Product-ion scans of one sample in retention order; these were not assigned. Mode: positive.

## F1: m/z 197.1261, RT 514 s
m/z (Th);rel. int.
88.9370;11
113.0357;30
113.0486;4
114.9530;9
116.9686;100
117.9735;37
153.0722;6
154.9962;3
155.0846;20
155.9795;3

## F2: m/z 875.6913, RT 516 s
m/z (Th);rel. int.
184.0733;30
195.0359;64
576.5023;34
578.5263;55
595.4656;69
597.4867;59
815.4578;49
815.6753;34
816.5791;76
857.7059;100

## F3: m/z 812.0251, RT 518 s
m/z (Th);rel. int.
184.0733;6
441.9838;13
515.9002;4
575.9538;4
618.0037;100
812.0329;26

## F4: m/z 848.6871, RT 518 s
m/z (Th);rel. int.
184.0739;5
217.0156;2
549.4100;3
654.6173;14
688.4597;2
698.5723;1
723.3461;2
788.5978;3
789.5756;2
848.6942;100

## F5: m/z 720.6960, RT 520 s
m/z (Th);rel. int.
59.0631;4
59.0738;5
184.0723;7
579.5336;100
720.7014;30

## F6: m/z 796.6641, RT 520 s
m/z (Th);rel. int.
184.0725;14
497.3829;8
512.4120;9
523.4007;20
530.4351;18
558.4529;11
577.5225;7
736.6027;8
745.4945;5
796.6678;100

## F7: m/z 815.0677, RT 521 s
m/z (Th);rel. int.
184.0750;4
232.9836;3
324.9099;5
427.0109;61
445.0267;5
516.9174;4
603.0276;100
621.0410;95
797.0577;71
815.0607;56

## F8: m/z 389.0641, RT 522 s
m/z (Th);rel. int.
116.9690;37
134.9787;5
152.9886;2
195.0367;100
371.0554;16
389.0665;6

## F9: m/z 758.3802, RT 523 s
m/z (Th);rel. int.
184.0733;40
281.0523;5
327.2934;2
341.0179;5
415.0428;2
503.1099;7
758.3813;100

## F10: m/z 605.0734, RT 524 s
m/z (Th);rel. int.
217.0175;100
411.0451;95
587.0427;16

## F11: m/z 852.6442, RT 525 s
m/z (Th);rel. int.
184.0698;15
570.4570;11
658.6122;100
669.6216;26
793.4717;3
793.6008;28

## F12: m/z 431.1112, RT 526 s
m/z (Th);rel. int.
116.9686;19
134.9782;3
195.0364;64
237.0829;100
431.1115;6

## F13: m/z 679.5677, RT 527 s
m/z (Th);rel. int.
59.0658;7
161.1312;5
251.2417;5
293.2035;13
293.2277;3
369.3484;29
644.5724;6
679.5737;100

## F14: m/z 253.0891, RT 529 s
m/z (Th);rel. int.
59.0645;42
88.9383;3
114.9522;3
116.9690;87
134.9797;6
152.9901;3
195.0365;100
253.0894;8

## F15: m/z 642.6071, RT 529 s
m/z (Th);rel. int.
267.2660;3
313.2729;2
341.3046;41
369.3382;7
430.3730;3
431.3714;1
607.5591;38
607.5909;9
642.6111;100

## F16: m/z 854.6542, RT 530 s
m/z (Th);rel. int.
184.0721;11
217.0178;10
660.6266;100
851.9822;3
854.6508;51

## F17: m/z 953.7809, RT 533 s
m/z (Th);rel. int.
59.0675;3
184.0733;2
576.4904;3
759.5617;8
809.6116;2
846.5477;4
893.5240;5
935.7208;3
950.7584;2
953.7786;100

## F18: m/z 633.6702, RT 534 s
m/z (Th);rel. int.
252.2695;9
253.2725;7
264.2692;100
265.2723;78
282.2795;16
283.2828;13
369.3936;3
603.6251;9
615.6251;37
631.6393;2

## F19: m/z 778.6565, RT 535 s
m/z (Th);rel. int.
193.0174;6
221.0478;24
461.2906;10
473.3271;35
575.5058;10
725.6093;6
731.5909;4
743.6203;100
761.6281;11
778.6530;96

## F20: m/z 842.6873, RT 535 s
m/z (Th);rel. int.
184.0731;4
193.0197;5
195.0397;1
672.6329;12
680.6886;3
782.5454;7
784.5664;3
801.3636;1
824.5801;2
842.6815;100

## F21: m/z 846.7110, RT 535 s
m/z (Th);rel. int.
116.9679;8
184.0731;7
195.0360;100
196.0382;26
197.0420;8
634.6391;5
661.6172;3
786.5567;8
786.6717;3
828.7211;5

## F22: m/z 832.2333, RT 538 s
m/z (Th);rel. int.
221.0846;6
266.9995;1
281.0519;11
341.0201;3
355.0707;29
415.0359;3
429.0888;5
503.1065;5
577.1236;3
832.2388;100

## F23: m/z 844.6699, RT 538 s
m/z (Th);rel. int.
116.9698;6
184.0749;12
195.0366;80
281.0494;9
355.0723;15
571.4728;6
786.6044;26
827.7144;12
841.9658;6
844.6772;100

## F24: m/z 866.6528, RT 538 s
m/z (Th);rel. int.
184.0766;7
217.0166;9
672.6312;100
743.4357;2
781.5388;11
784.6137;5
806.4980;4
808.5504;4
848.5603;3
866.6431;22

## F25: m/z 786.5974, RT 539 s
m/z (Th);rel. int.
165.0916;2
184.0731;15
358.2145;17
786.5947;100

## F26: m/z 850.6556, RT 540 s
m/z (Th);rel. int.
184.0723;9
217.0178;11
547.3484;7
656.6287;93
686.6531;2
725.3419;3
763.4654;3
815.6629;10
833.7061;5
850.6644;100

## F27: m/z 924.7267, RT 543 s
m/z (Th);rel. int.
184.0734;2
563.5373;2
575.4948;4
613.4819;20
615.4948;10
864.5913;2
889.7355;6
907.7001;4
909.6934;2
924.7352;100

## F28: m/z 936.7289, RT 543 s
m/z (Th);rel. int.
575.4994;19
599.4936;2
621.4861;2
623.4952;2
645.4795;2
654.4668;2
901.7223;15
918.7256;3
919.7266;1
936.7374;100

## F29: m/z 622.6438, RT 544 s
m/z (Th);rel. int.
111.1202;2
268.3005;23
282.3168;7
286.3085;7
340.3649;5
354.3722;6
604.6428;36
604.6701;2
620.6722;4
622.6453;100

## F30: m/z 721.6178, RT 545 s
m/z (Th);rel. int.
59.0639;14
299.2137;11
397.2759;3
451.2268;35
451.2489;7
580.5388;32
580.5692;8
721.6189;100

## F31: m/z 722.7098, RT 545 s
m/z (Th);rel. int.
59.0647;11
59.0729;5
264.2734;2
646.6360;1
646.6589;4
664.6614;1
722.7117;100

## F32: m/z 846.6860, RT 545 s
m/z (Th);rel. int.
184.0760;25
195.0368;41
594.3763;28
640.3777;14
744.6136;6
786.4017;26
787.4189;11
788.6386;6
828.7131;6
846.6968;100

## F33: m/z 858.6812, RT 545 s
m/z (Th);rel. int.
116.9684;7
184.0730;48
195.0362;100
601.5215;7
646.6494;6
675.5392;4
758.4902;7
763.5102;8
823.6044;4
853.7162;6

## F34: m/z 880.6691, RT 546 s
m/z (Th);rel. int.
184.0732;7
217.0169;11
217.0319;5
571.4684;7
573.4738;4
598.4864;4
616.5183;3
686.4277;5
686.6415;100
863.6682;8

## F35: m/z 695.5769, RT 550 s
m/z (Th);rel. int.
161.1349;1
253.2537;1
309.2401;4
327.2502;7
369.3506;14
408.2552;3
579.5360;3
580.5369;51
693.4003;2
695.5862;100

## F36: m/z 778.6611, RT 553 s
m/z (Th);rel. int.
193.0166;4
221.0479;21
461.2899;7
473.3291;28
549.4877;4
725.6085;12
743.6221;100
760.6375;5
761.6306;10
778.6608;90

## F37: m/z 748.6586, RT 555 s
m/z (Th);rel. int.
59.0630;22
184.0739;23
369.3662;27
522.5178;19
549.4879;19
589.5157;42
688.5702;100
730.6966;34
730.7170;24
731.5875;45

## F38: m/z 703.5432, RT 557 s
m/z (Th);rel. int.
116.9674;1
125.0074;1
184.0719;10
263.2366;2
263.2469;2
403.2501;1
509.2995;10
685.5646;1
703.5391;100

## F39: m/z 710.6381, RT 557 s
m/z (Th);rel. int.
147.1174;2
341.2108;6
342.2088;5
369.3507;21
437.3650;26
551.5048;45
710.6454;100

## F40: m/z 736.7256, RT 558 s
m/z (Th);rel. int.
179.0006;14
431.2825;33
437.3659;19
463.3792;48
465.3929;23
491.4117;20
549.4858;60
577.5146;36
701.5731;95
736.7267;100

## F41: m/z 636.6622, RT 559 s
m/z (Th);rel. int.
267.1871;1
268.2996;24
286.3120;3
368.3885;8
368.4125;1
601.5118;1
618.6536;23
618.6952;2
634.6319;1
636.6614;100

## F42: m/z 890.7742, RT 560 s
m/z (Th);rel. int.
573.4866;15
577.5157;20
591.4907;16
599.5007;22
603.5238;11
616.4997;12
617.4995;10
855.7402;60
873.7417;13
890.7672;100

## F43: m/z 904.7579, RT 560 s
m/z (Th);rel. int.
309.2173;4
577.5177;13
578.5203;3
613.4721;4
631.4920;8
710.5533;13
773.6318;3
887.7470;5
895.7433;10
904.7557;100

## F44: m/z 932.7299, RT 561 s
m/z (Th);rel. int.
337.3071;2
587.4745;3
605.5714;3
621.4832;38
623.4973;13
625.5215;5
649.5403;4
897.7081;2
915.6953;4
932.7367;100

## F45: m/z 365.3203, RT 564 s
m/z (Th);rel. int.
157.1003;14
157.1085;4
168.0932;7
183.1206;2
365.3193;100

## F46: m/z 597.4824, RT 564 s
m/z (Th);rel. int.
95.0838;3
107.0910;7
121.0978;2
203.1969;1
311.2586;12
402.2059;4
597.4795;100

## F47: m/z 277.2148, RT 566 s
m/z (Th);rel. int.
67.0572;3
79.0582;10
95.0906;4
151.1168;10
157.0188;29
157.0285;15
217.0175;100
235.1263;18
277.2189;68

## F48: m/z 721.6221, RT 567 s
m/z (Th);rel. int.
59.0651;11
142.9502;1
451.2155;10
451.2462;2
579.5229;1
719.8973;3
721.6279;100

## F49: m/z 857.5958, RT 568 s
m/z (Th);rel. int.
116.9691;11
195.0360;100
237.0868;6
579.4414;7
761.4835;8
774.5442;8
792.5438;31
797.4517;34
798.5270;6
857.5934;79

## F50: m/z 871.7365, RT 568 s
m/z (Th);rel. int.
151.1137;2
195.0354;4
277.2176;15
491.3741;1
575.5008;2
577.5141;20
587.4603;1
589.4814;21
615.4946;44
871.7320;100

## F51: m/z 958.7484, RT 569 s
m/z (Th);rel. int.
605.5688;7
613.4833;6
637.5045;7
647.5041;37
649.5073;7
649.5249;20
671.5119;5
893.7087;11
941.7234;24
958.7495;100

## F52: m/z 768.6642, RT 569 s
m/z (Th);rel. int.
151.0763;9
184.0735;11
191.1054;7
205.1237;5
341.3145;5
465.3796;4
627.5271;5
751.6348;18
766.2065;5
768.6586;100

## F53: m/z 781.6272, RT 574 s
m/z (Th);rel. int.
146.9858;5
184.0734;10
223.0424;3
525.3916;3
575.4908;4
598.4904;7
722.4835;18
746.6201;14
764.6368;4
781.6339;100

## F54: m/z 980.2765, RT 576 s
m/z (Th);rel. int.
221.0847;3
281.0512;8
295.1035;2
341.0181;4
355.0704;8
415.0371;2
429.0891;14
503.1071;10
963.2532;2
980.2777;100

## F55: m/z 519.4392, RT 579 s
m/z (Th);rel. int.
69.0750;3
121.1038;3
147.0648;1
161.1426;3
195.0337;5
281.0409;6
281.0533;8
326.9673;2
503.1065;20
519.4402;100

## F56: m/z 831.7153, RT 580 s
m/z (Th);rel. int.
59.0647;9
184.0744;6
415.3573;3
578.5296;3
831.7130;100

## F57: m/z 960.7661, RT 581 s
m/z (Th);rel. int.
601.5213;4
615.4974;6
647.5031;3
649.5184;37
651.5358;5
661.4771;2
925.7977;2
943.7391;9
943.7979;3
960.7741;100

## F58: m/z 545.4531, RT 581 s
m/z (Th);rel. int.
81.0782;2
93.0720;1
195.0356;5
263.2374;2
489.4280;3
545.4547;100

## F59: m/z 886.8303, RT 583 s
m/z (Th);rel. int.
573.4868;3
575.5032;100
599.5016;2
613.4816;3
869.7224;19

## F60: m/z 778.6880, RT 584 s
m/z (Th);rel. int.
221.0492;12
473.3319;17
507.4405;9
522.5237;21
563.5004;8
725.6111;10
743.6188;49
760.7426;7
761.6349;8
778.6786;100

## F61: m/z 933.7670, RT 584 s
m/z (Th);rel. int.
59.0644;4
571.4722;13
573.4828;12
597.4871;4
597.5098;3
848.6812;18
848.7114;4
873.6729;5
875.7013;2
933.7560;100

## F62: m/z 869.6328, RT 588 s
m/z (Th);rel. int.
571.4719;53
572.4746;100
573.4864;53
574.4897;98
597.4857;36
598.4905;82
599.4991;16
600.5040;32
834.7061;12
852.7145;90

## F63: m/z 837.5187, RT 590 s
m/z (Th);rel. int.
448.9946;6
493.4224;23
495.4376;29
495.4576;8
519.4412;31
521.4537;36
547.4715;37
549.4884;23
575.5015;37
837.5222;100

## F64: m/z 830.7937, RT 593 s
m/z (Th);rel. int.
533.4533;41
535.4719;56
559.4703;47
571.4703;31
573.4861;74
575.5007;100
601.5174;44
812.7811;43
813.6926;31
823.6716;42

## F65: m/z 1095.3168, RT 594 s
m/z (Th);rel. int.
59.0640;6
859.0155;3
900.7038;7
900.9431;1
935.7289;1
1095.3182;100

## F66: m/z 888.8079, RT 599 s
m/z (Th);rel. int.
575.5008;5
577.5184;100
589.4809;2
615.4963;4
871.7368;16

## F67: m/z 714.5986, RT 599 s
m/z (Th);rel. int.
147.1174;3
161.1329;3
175.1512;3
247.2463;5
313.2976;3
367.3393;33
369.3501;100
385.3448;16
479.4553;4
714.5992;73

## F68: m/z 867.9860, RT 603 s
m/z (Th);rel. int.
261.2192;11
551.5094;15
577.5244;37
578.5243;47
579.5236;100
580.5278;65
597.4854;63
673.9554;9
835.7026;27
853.7229;78

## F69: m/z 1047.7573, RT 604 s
m/z (Th);rel. int.
116.9677;5
195.0360;90
623.4910;10
625.5060;11
625.5299;5
649.5162;28
697.5084;5
901.7261;13
953.7797;5
1047.7476;100

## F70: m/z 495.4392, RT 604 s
m/z (Th);rel. int.
71.0901;6
183.1973;7
259.0659;16
259.0841;5
495.4444;100

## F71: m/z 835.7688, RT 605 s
m/z (Th);rel. int.
265.2551;7
521.4526;62
523.4731;32
538.4836;6
547.4693;75
549.4857;100
575.5011;63
577.5119;22
578.5208;6
603.5360;12

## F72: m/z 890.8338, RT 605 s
m/z (Th);rel. int.
575.5015;75
577.5178;57
591.4991;7
593.5181;4
603.5339;100
608.6063;3
610.4892;3
617.5151;7
872.8428;3
873.7522;8

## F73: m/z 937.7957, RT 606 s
m/z (Th);rel. int.
59.0648;7
604.5389;1
615.5137;1
852.7078;12
852.7523;1
852.8234;1
877.7154;1
920.7369;1
934.8426;1
937.7929;100

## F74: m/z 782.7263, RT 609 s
m/z (Th);rel. int.
184.0732;100
495.4406;4
509.4595;39
523.4705;28
537.4861;27
565.5234;4
599.4733;8
723.4892;4
780.0710;9
782.7181;82

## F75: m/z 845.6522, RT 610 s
m/z (Th);rel. int.
546.4445;14
547.4611;32
549.4882;96
573.4816;100
574.4935;11
575.5035;48
578.5171;32
578.5533;9
601.5281;25
811.7213;10

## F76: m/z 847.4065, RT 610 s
m/z (Th);rel. int.
547.4707;37
548.4758;7
549.4858;100
550.4900;18
573.4860;88
574.4875;18
575.5011;81
576.5047;15
601.5175;28
829.7261;14

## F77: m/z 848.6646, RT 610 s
m/z (Th);rel. int.
548.4743;30
549.4827;55
550.4900;85
551.4930;80
573.4850;24
574.4905;78
575.4950;100
576.5054;71
577.5087;71
603.5216;27

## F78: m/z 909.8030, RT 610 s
m/z (Th);rel. int.
264.2693;14
311.2378;14
563.4957;68
564.5016;94
610.4854;12
623.5107;15
624.5021;24
650.5244;26
891.8347;100
892.7815;13

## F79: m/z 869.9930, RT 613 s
m/z (Th);rel. int.
263.2512;30
264.2686;100
265.2675;82
586.5878;51
588.6014;91
589.6025;87
599.4987;77
601.5186;60
612.6051;65
613.6101;33

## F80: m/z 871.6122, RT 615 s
m/z (Th);rel. int.
195.0365;16
573.4838;19
573.5082;17
575.5073;53
577.5210;27
599.5054;50
601.5194;14
855.7353;15
866.7216;100
866.7507;38

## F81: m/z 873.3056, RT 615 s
m/z (Th);rel. int.
261.2224;7
313.2733;6
339.2898;5
573.4879;55
575.5027;100
577.5185;66
599.5029;93
601.5174;27
837.7319;6
855.7434;39

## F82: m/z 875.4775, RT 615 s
m/z (Th);rel. int.
574.4920;36
575.4987;100
576.5059;72
577.5095;86
578.5177;60
579.5226;39
600.5034;60
601.5139;95
603.5211;42
857.7567;43

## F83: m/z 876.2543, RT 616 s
m/z (Th);rel. int.
575.4988;56
576.5035;99
577.5126;85
578.5168;91
579.5275;51
580.5247;28
600.5043;41
601.5122;82
602.5112;75
858.7551;100

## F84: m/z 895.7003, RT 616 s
m/z (Th);rel. int.
262.2543;37
578.5296;100
579.5326;50
624.5023;12
893.7485;41

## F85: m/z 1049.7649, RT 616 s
m/z (Th);rel. int.
116.9685;4
195.0361;47
599.5005;6
601.5207;4
603.5342;3
621.4834;6
623.5107;7
903.7390;100
936.5477;5
1049.7712;37

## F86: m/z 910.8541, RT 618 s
m/z (Th);rel. int.
563.5010;61
589.5182;100
591.5326;15
611.5004;19
613.5176;21
623.5053;30
625.5182;14
637.5205;13
892.8434;24
893.7565;40

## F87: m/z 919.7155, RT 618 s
m/z (Th);rel. int.
575.5075;3
576.5059;6
577.5166;3
578.5213;3
603.5318;5
604.5363;14
637.6393;1
902.7975;2
916.7869;2
919.7100;100

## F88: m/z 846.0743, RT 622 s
m/z (Th);rel. int.
147.1201;30
236.2408;51
264.2662;27
265.2785;27
571.4695;20
589.6030;100

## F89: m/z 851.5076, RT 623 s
m/z (Th);rel. int.
550.4865;19
551.4900;38
552.5030;39
553.5069;54
554.5151;14
575.5026;16
576.5073;74
577.5095;100
578.5183;42
579.5230;38

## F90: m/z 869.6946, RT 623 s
m/z (Th);rel. int.
262.2522;7
264.2691;54
265.2819;11
586.5850;24
587.6010;13
587.6557;10
612.6360;15
613.6093;6
613.6291;6
869.6998;100

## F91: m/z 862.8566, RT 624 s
m/z (Th);rel. int.
549.4879;2
563.5010;100
565.5178;17
575.5020;29
577.5166;25
589.5160;49
591.5330;20
603.5333;31
606.6152;4
845.7515;2

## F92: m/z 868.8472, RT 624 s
m/z (Th);rel. int.
236.2363;3
262.2547;7
264.2693;14
563.5037;4
586.5862;8
589.5142;2
603.5335;2
612.6090;9
614.6265;7
868.8446;100

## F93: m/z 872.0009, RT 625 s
m/z (Th);rel. int.
264.2662;100
265.2724;73
573.4720;45
575.4949;45
588.5848;34
600.5068;46
601.5101;87
615.6044;35
868.7486;42
868.9316;42

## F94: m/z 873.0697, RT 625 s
m/z (Th);rel. int.
250.2504;4
444.3895;3
551.5069;11
573.4874;26
575.5020;100
577.5185;20
599.5011;62
601.5164;25
855.7403;34
869.9985;5

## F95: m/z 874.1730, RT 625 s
m/z (Th);rel. int.
263.2357;5
574.4899;4
575.4997;100
576.5024;5
577.5151;94
600.5009;6
601.5146;98
603.5312;12
857.7563;18
871.9884;5

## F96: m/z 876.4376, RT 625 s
m/z (Th);rel. int.
575.5021;44
576.5048;89
577.5163;47
578.5203;81
579.5240;6
601.5156;46
602.5206;100
603.5255;12
604.5356;9
858.7608;15

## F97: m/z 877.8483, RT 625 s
m/z (Th);rel. int.
575.4999;12
576.5053;46
577.5089;89
578.5157;100
579.5228;74
580.5264;55
602.5197;47
603.5245;90
604.5267;76
860.7622;25

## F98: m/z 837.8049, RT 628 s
m/z (Th);rel. int.
537.4864;35
538.4903;62
550.4885;12
551.5024;10
552.5057;23
563.5016;47
564.5056;100
566.5204;9
577.5173;23
578.5207;57

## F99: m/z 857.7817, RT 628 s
m/z (Th);rel. int.
264.2685;51
265.2718;26
551.5008;23
575.5051;25
577.5167;24
600.5076;27
600.6055;20
601.5181;100
601.6096;48
839.7469;47

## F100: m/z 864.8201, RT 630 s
m/z (Th);rel. int.
551.4998;51
564.5045;59
565.5095;72
576.5033;22
577.5139;100
578.5212;30
579.5240;31
590.5217;45
591.5239;60
605.5395;22

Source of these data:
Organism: Homo sapiens
Material: plasma
Method: QTOF positive mode
Project: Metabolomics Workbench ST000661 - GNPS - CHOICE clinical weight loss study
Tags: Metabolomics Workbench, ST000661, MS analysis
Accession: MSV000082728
